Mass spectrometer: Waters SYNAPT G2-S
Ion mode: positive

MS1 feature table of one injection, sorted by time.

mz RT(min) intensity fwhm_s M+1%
180.102 9.94 2.9e2 92 -
301.075 10.02 1.6e3 152 -
377.209 10.02 9.2e2 25 -
360.243 10.02 9.1e2 84 -
148.112 10.02 4.9e2 176 -
180.113 10.02 3.9e2 238 -
174.103 10.02 3.2e2 89 -
240.003 10.02 3.2e2 48 -
271.116 10.02 2.5e2 21 -
221.075 10.02 2.4e2 63 -
292.073 10.02 2.4e2 51 -
251.124 10.02 2.0e2 20 -
289.124 10.08 5.5e2 59 -
250.868 10.08 3.5e2 76 -
347.130 10.08 2.9e2 21 -
171.064 10.08 2.5e2 43 -
404.823 10.08 2.3e2 48 -
273.094 10.16 1.6e3 240 -
315.177 10.16 8.5e2 104 26
224.029 10.16 7.4e2 104 -
331.209 10.16 7.2e2 84 -
268.850 10.16 7.0e2 49 -
401.209 10.16 6.7e2 28 -
175.132 10.16 5.6e2 100 -
427.135 10.16 5.1e2 49 -
320.864 10.16 5.1e2 88 -
153.103 10.16 4.1e2 148 -
285.130 10.16 4.0e2 135 -
234.893 10.16 3.9e2 81 -
203.129 10.16 3.7e2 116 -
445.169 10.16 3.6e2 72 -
178.098 10.16 2.9e2 59 -
244.922 10.16 2.8e2 36 -
157.084 10.16 2.5e2 88 -
472.811 10.16 2.5e2 28 -
214.158 10.16 1.6e2 28 -
471.364 10.22 1.8e3 28 -
383.312 10.22 1.1e3 12 -
284.294 10.22 6.4e2 12 -
336.837 10.22 4.9e2 112 -
127.087 10.22 3.0e2 61 -
245.115 10.22 2.7e2 80 -
279.193 10.22 2.4e2 31 -
208.143 10.22 2.3e2 36 -
612.181 10.22 2.1e2 20 -
248.168 10.22 2.0e2 31 -
614.808 10.22 1.9e2 40 -
204.124 10.27 5.8e2 128 -
514.876 10.27 4.9e2 56 -
147.092 10.27 3.4e2 48 -
282.279 10.27 2.7e2 59 -
351.095 10.35 7.1e2 20 -
285.204 10.35 5.6e2 77 -
349.270 10.35 4.8e2 24 -
488.872 10.35 3.6e2 36 -
802.798 10.35 3.3e2 39 -
219.109 10.35 2.1e2 24 -
524.358 10.41 1.5e3 21 -
215.089 10.41 6.2e2 240 -
367.152 10.41 4.9e2 24 -
152.107 10.41 3.4e2 92 -
231.139 10.41 3.1e2 59 -
410.851 10.41 2.6e2 40 -
359.201 10.41 2.2e2 41 -
229.141 10.49 4.4e3 256 -
405.172 10.49 6.5e2 168 -
163.123 10.49 3.1e2 160 -
734.802 10.49 3.0e2 33 -
702.859 10.49 3.0e2 51 -
329.156 10.49 2.7e2 56 -
218.141 10.49 2.3e2 36 -
262.181 10.49 2.2e2 16 -
158.154 10.49 2.1e2 44 -
634.872 10.55 2.9e2 59 -
241.177 10.55 2.3e2 36 -
260.896 10.55 2.2e2 36 -
160.087 10.55 2.0e2 40 -
106.066 10.55 1.9e2 44 -
110.060 10.55 1.7e2 20 -
413.265 10.63 4.0e3 20 26
215.125 10.63 3.2e3 248 -
429.239 10.63 2.6e3 20 -
261.109 10.63 1.3e3 128 -
301.161 10.63 8.5e2 84 -
354.284 10.63 7.8e2 48 -
420.885 10.63 6.4e2 131 -
178.134 10.63 5.6e2 89 -
381.109 10.63 5.3e2 39 -
360.247 10.63 5.0e2 28 -
239.089 10.63 4.9e2 112 -
227.126 10.63 4.9e2 39 -
287.146 10.63 3.9e2 91 -
141.102 10.63 3.2e2 43 -
309.203 10.63 2.9e2 48 -
277.105 10.63 2.7e2 89 -
265.142 10.63 2.5e2 28 -
181.095 10.63 2.3e2 44 -
160.097 10.63 2.3e2 67 -
656.792 10.63 2.0e2 56 -
192.124 10.63 2.0e2 41 -
193.109 10.63 1.7e2 36 -
553.382 10.68 1.3e3 20 63
257.136 10.68 1.3e3 251 -
213.146 10.68 8.0e2 33 -
436.859 10.68 5.4e2 203 -
139.098 10.68 5.3e2 112 -
167.080 10.68 4.3e2 39 -
398.239 10.68 3.8e2 129 -
251.102 10.68 3.8e2 23 -
350.257 10.68 3.6e2 52 -
192.112 10.68 3.6e2 56 -
817.664 10.68 3.4e2 52 70
250.179 10.68 3.1e2 87 -
281.073 10.68 3.1e2 28 -
164.083 10.68 2.8e2 35 -
126.077 10.68 2.3e2 60 -
366.061 10.68 2.1e2 28 -
357.146 10.74 1.1e3 44 21
341.268 10.74 6.3e2 48 -
187.095 10.74 5.8e2 88 -
352.102 10.74 3.3e2 36 -
206.129 10.74 3.2e2 24 -
114.092 10.74 3.0e2 24 -
235.132 10.74 2.6e2 20 -
438.854 10.74 2.5e2 36 -
317.049 10.74 2.3e2 28 -
307.188 10.74 2.2e2 41 -
189.052 10.74 2.0e2 24 -
109.076 10.82 8.4e2 260 -
151.123 10.82 6.6e2 71 -
172.112 10.82 3.6e2 127 -
350.266 10.82 2.5e2 15 -
221.117 10.82 2.1e2 23 -
168.138 10.82 2.0e2 23 -
577.248 10.82 1.5e2 33 -
338.342 10.88 1.5e3 20 -
373.120 10.88 7.9e2 31 -
245.137 10.88 4.5e2 104 -
259.115 10.88 4.0e2 236 -
612.180 10.88 2.6e2 28 -
155.154 10.88 2.4e2 36 -
155.118 10.88 2.4e2 36 -
316.182 10.88 2.2e2 28 -
126.103 10.88 1.6e2 52 -
582.399 10.95 1.3e3 16 -
335.122 10.95 5.4e2 28 -
708.805 10.95 3.5e2 108 -
249.148 10.95 3.4e2 87 -
290.071 10.95 2.8e2 39 -
251.125 10.95 2.6e2 56 -
175.099 10.95 2.3e2 84 -
448.885 10.95 1.8e2 33 -
303.059 10.95 1.8e2 35 -
457.270 11.01 2.5e3 24 32
441.297 11.01 2.5e3 24 33
280.097 11.01 3.6e2 111 -
150.091 11.01 3.2e2 75 -
293.171 11.01 2.8e2 52 -
180.066 11.01 2.3e2 24 -
192.138 11.01 1.9e2 84 -
271.188 11.09 8.3e2 159 -
514.877 11.09 6.3e2 64 -
179.129 11.09 3.4e2 100 -
272.154 11.09 3.4e2 104 -
371.127 11.09 3.0e2 20 -
724.781 11.09 2.8e2 131 -
274.096 11.09 2.6e2 24 -
355.152 11.15 7.1e2 20 -
289.068 11.15 4.2e2 203 -
154.098 11.15 3.8e2 156 -
165.139 11.15 3.0e2 190 -
347.131 11.15 2.7e2 136 -
271.152 11.20 8.5e2 60 -
244.924 11.20 5.0e2 60 -
666.821 11.20 4.3e2 64 -
572.831 11.20 3.0e2 96 -
750.784 11.20 2.9e2 28 -
229.155 11.20 2.8e2 87 -
395.239 11.20 2.4e2 41 -
178.098 11.20 2.0e2 31 -
255.120 11.28 5.2e2 120 -
134.096 11.28 4.0e2 75 -
220.113 11.28 3.7e2 131 -
145.105 11.28 2.7e2 43 -
325.273 11.28 2.7e2 31 -
166.134 11.28 2.4e2 52 -
126.092 11.28 2.0e2 36 -
509.322 11.34 1.1e3 31 -
650.850 11.34 5.5e2 118 -
152.082 11.34 3.1e2 51 -
207.095 11.34 2.4e2 24 -
114.893 11.34 2.4e2 60 -
155.155 11.34 2.4e2 179 -
136.076 11.34 2.2e2 56 -
311.255 11.42 7.9e2 47 -
213.108 11.42 7.1e2 36 -
245.134 11.42 2.4e2 44 -
787.581 11.42 2.4e2 44 -
114.092 11.42 2.2e2 31 -
229.067 11.47 4.4e2 51 -
134.072 11.47 3.6e2 167 -
179.118 11.47 3.5e2 183 -
478.835 11.47 3.0e2 115 -
181.133 11.47 2.9e2 80 -
232.170 11.47 2.6e2 75 -
163.085 11.47 2.4e2 36 -
262.178 11.47 2.0e2 48 -
125.083 11.55 3.5e3 240 -
637.963 11.55 8.3e2 15 -
385.290 11.55 2.5e2 51 -
656.796 11.55 2.2e2 31 -
141.102 11.55 2.0e2 44 -
208.114 11.55 1.9e2 31 -
285.203 11.61 4.8e2 62 -
357.148 11.61 4.6e2 36 -
600.668 11.61 4.2e2 28 127
272.154 11.61 2.2e2 28 -
267.099 11.61 2.1e2 36 -
546.822 11.61 2.0e2 44 -
734.809 11.67 3.4e2 72 -
610.356 11.67 3.4e2 20 -
104.071 11.67 3.1e2 170 -
172.153 11.67 2.8e2 59 -
184.111 11.67 2.6e2 107 -
640.818 11.67 2.6e2 116 -
770.845 11.67 2.3e2 116 -
684.200 11.75 3.5e3 16 63
631.111 11.75 2.2e3 13 -
705.130 11.75 1.6e3 20 64
122.097 11.75 1.3e3 231 -
174.127 11.75 1.1e3 251 -
579.019 11.75 7.4e2 16 61
118.087 11.75 7.0e2 33 -
620.309 11.75 6.0e2 23 -
625.297 11.75 5.6e2 16 -
585.990 11.75 5.0e2 24 146
580.671 11.75 4.2e2 24 110
595.347 11.75 4.1e2 31 78
190.134 11.75 3.2e2 23 -
599.017 11.75 3.1e2 36 -
634.987 11.75 2.7e2 20 -
120.081 11.75 2.7e2 96 -
612.180 11.80 4.3e3 16 -
633.110 11.80 9.0e2 16 -
571.321 11.80 7.7e2 20 53
485.302 11.80 6.8e2 28 -
605.298 11.80 5.9e2 23 -
830.412 11.80 3.9e2 28 125
138.091 11.80 3.8e2 95 -
591.317 11.80 3.7e2 16 -
551.654 11.80 3.5e2 28 -
541.970 11.80 3.4e2 21 -
164.144 11.80 3.4e2 51 -
590.626 11.80 3.2e2 28 106
702.861 11.80 3.1e2 83 -
220.109 11.80 3.1e2 31 -
156.080 11.80 2.9e2 28 -
373.218 11.80 2.5e2 24 -
605.995 11.80 2.3e2 16 -
122.072 11.80 1.9e2 36 -
177.113 11.88 8.7e2 33 -
556.642 11.88 7.8e2 20 70
176.119 11.88 6.4e2 36 -
669.465 11.88 5.5e2 16 -
808.402 11.88 5.1e2 28 -
562.694 11.88 4.7e2 28 -
598.835 11.88 4.2e2 100 -
749.947 11.88 3.6e2 24 -
565.998 11.88 3.4e2 31 -
585.299 11.88 2.6e2 23 -
776.793 11.88 2.6e2 143 -
691.498 11.88 2.3e2 52 -
817.661 11.88 2.0e2 33 -
449.198 11.88 1.9e2 33 -
735.414 11.94 6.1e2 33 -
800.416 11.94 4.1e2 33 -
151.087 11.94 3.7e2 167 -
818.767 11.94 3.3e2 83 -
504.844 11.94 3.2e2 131 -
415.150 11.94 2.6e2 20 -
816.386 11.94 2.5e2 16 -
705.418 12.02 6.3e2 15 -
779.147 12.02 5.6e2 23 74
308.207 12.02 3.3e2 41 -
691.391 12.02 3.3e2 24 -
786.819 12.02 2.4e2 88 -
444.246 12.02 2.4e2 48 -
302.166 12.02 1.9e2 44 -
758.217 12.07 7.6e2 28 68
680.926 12.07 5.9e2 20 -
742.361 12.07 3.9e2 24 -
259.117 12.07 3.4e2 39 -
647.369 12.07 3.2e2 20 -
617.368 12.07 3.0e2 15 -
639.374 12.07 2.5e2 39 -
202.133 12.07 2.2e2 107 -
398.239 12.07 2.0e2 23 -
179.064 12.13 1.4e3 243 -
467.203 12.13 9.8e2 24 -
333.095 12.13 6.4e2 44 -
483.178 12.13 5.8e2 20 -
193.133 12.13 4.9e2 63 -
150.092 12.13 4.5e2 51 -
133.076 12.13 3.8e2 95 -
165.049 12.13 3.8e2 67 -
277.104 12.13 3.6e2 126 -
161.107 12.13 3.4e2 180 -
719.521 12.13 2.8e2 52 -
286.951 12.13 2.7e2 28 -
712.361 12.13 2.7e2 28 -
206.129 12.13 2.4e2 67 -
204.148 12.13 2.2e2 44 -
160.087 12.13 1.9e2 44 -
149.082 12.21 4.8e2 123 -
174.103 12.21 3.5e2 116 -
420.888 12.21 3.2e2 47 -
802.798 12.21 2.8e2 28 -
273.167 12.27 2.3e3 251 -
260.897 12.27 2.8e2 39 -
779.157 12.27 2.2e2 44 -
537.353 12.34 1.3e3 20 -
230.248 12.34 1.1e3 255 -
178.159 12.34 3.0e2 52 -
137.108 12.40 9.2e2 218 -
111.092 12.40 7.9e2 231 -
130.065 12.40 6.7e2 79 -
326.378 12.40 6.2e2 43 -
152.118 12.40 5.0e2 126 -
273.131 12.40 3.0e2 36 -
217.145 12.40 2.0e2 28 -
372.166 12.40 1.6e2 36 -
387.136 12.48 7.2e2 24 -
304.300 12.48 4.4e2 67 -
166.121 12.48 4.0e2 80 -
343.172 12.48 2.8e2 131 -
283.223 12.48 2.8e2 107 -
478.836 12.48 2.6e2 47 -
152.107 12.48 2.4e2 79 -
179.128 12.48 2.1e2 44 -
682.801 12.48 2.1e2 32 -
133.086 12.48 2.1e2 28 -
106.066 12.48 1.6e2 39 -
179.067 12.54 6.2e2 41 -
174.082 12.54 5.9e2 107 -
164.119 12.54 5.9e2 67 -
114.091 12.54 3.5e2 67 -
257.100 12.54 2.8e2 75 -
353.208 12.54 2.8e2 31 -
388.040 12.54 2.3e2 24 -
572.833 12.54 2.2e2 20 -
228.232 12.54 1.9e2 20 -
175.083 12.54 1.6e2 28 -
371.162 12.59 1.2e3 28 -
166.110 12.59 4.3e2 56 -
194.129 12.59 4.1e2 195 -
135.092 12.59 3.7e2 223 -
285.205 12.59 3.4e2 49 -
141.103 12.59 3.1e2 47 -
157.084 12.59 2.5e2 33 -
376.219 12.59 2.0e2 33 -
164.107 12.67 4.0e2 207 -
149.107 12.67 3.6e2 231 -
156.080 12.67 3.2e2 47 -
124.076 12.67 2.9e2 56 -
172.113 12.67 2.7e2 39 -
252.195 12.67 2.1e2 41 -
173.107 12.67 2.1e2 39 -
262.179 12.67 2.1e2 35 -
110.072 12.73 8.2e2 260 -
339.158 12.73 6.7e2 28 -
341.265 12.73 4.9e2 75 -
123.092 12.81 1.4e3 248 -
267.097 12.81 4.3e2 39 -
134.097 12.81 3.6e2 16 -
355.131 12.81 3.3e2 24 -
190.109 12.81 3.1e2 123 -
368.425 12.81 2.9e2 60 -
204.118 12.81 2.1e2 39 -
231.251 12.81 2.0e2 32 -
355.284 12.86 5.8e2 31 -
139.123 12.86 4.9e2 47 -
421.232 12.86 3.5e2 59 -
293.172 12.86 3.2e2 15 -
550.632 12.86 2.8e2 69 -
533.217 12.86 2.6e2 20 -
232.169 12.86 2.6e2 67 -
308.207 12.86 2.1e2 28 -
125.108 12.94 1.2e3 236 -
201.073 12.94 1.1e3 247 -
201.110 12.94 4.9e2 119 -
150.977 12.94 4.0e2 123 -
139.988 12.94 3.4e2 47 -
246.206 12.94 3.3e2 39 -
172.153 12.94 2.5e2 28 -
191.117 12.94 2.4e2 39 -
200.237 12.94 1.9e2 44 -
138.103 13.00 1.1e3 215 -
213.146 13.00 1.0e3 20 -
243.121 13.00 1.0e3 67 -
335.124 13.00 9.6e2 28 -
